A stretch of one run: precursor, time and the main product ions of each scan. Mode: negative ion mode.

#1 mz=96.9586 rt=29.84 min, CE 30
78.957	331
79.956	44
96.958	999

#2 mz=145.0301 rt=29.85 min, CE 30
87.024	252
101.004	253
111.923	70
145.030	999

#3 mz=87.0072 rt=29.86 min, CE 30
60.515	217
87.007	999

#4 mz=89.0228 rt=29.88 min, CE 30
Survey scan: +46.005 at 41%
58.044	60
60.992	94
72.992	83
89.023	999

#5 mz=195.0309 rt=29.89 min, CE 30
61.009	43
89.003	69
92.927	74
130.991	61
160.840	999

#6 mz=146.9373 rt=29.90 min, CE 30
50.602	264
52.659	265
55.173	310
71.225	488
80.165	263
83.703	290
87.924	619
101.004	297
102.947	999
144.770	307

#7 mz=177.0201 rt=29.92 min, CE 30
78.957	45
100.007	127
101.004	999
113.001	36
131.014	55
133.029	154
141.867	108
146.026	300
175.004	190
177.020	97

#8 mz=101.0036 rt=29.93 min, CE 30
53.783	67
58.058	66
71.218	153
72.261	78
74.024	69
101.004	999

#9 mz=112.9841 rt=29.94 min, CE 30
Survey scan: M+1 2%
68.994	999
112.984	57

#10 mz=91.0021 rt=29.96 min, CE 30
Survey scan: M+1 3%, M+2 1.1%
51.912	539
72.992	999
89.090	553

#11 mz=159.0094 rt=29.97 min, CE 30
71.951	11
75.098	8
100.007	47
101.004	158
116.002	9
127.868	10
128.885	8
130.982	55
136.008	9
141.867	10
159.010	999

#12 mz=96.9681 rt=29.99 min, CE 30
71.665	32
78.957	999
79.956	83

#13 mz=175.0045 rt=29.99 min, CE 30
72.992	169
75.007	71
100.007	214
101.004	422
103.919	50
117.035	46
118.965	85
130.018	38
130.943	196
132.034	41
145.029	149
146.026	366
146.959	999

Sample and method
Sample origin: Homo sapiens
Mass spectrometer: Agilent 6545 QTOF
Study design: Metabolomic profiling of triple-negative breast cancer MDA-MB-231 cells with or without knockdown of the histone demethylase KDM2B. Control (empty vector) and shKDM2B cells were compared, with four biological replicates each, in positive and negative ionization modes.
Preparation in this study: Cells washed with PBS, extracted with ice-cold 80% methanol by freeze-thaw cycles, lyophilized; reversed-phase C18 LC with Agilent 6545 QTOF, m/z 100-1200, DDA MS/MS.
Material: breast cancer cells
Genotype: control (empty vector)
Extract: 80% methanol
Strain: MDA-MB-231
Data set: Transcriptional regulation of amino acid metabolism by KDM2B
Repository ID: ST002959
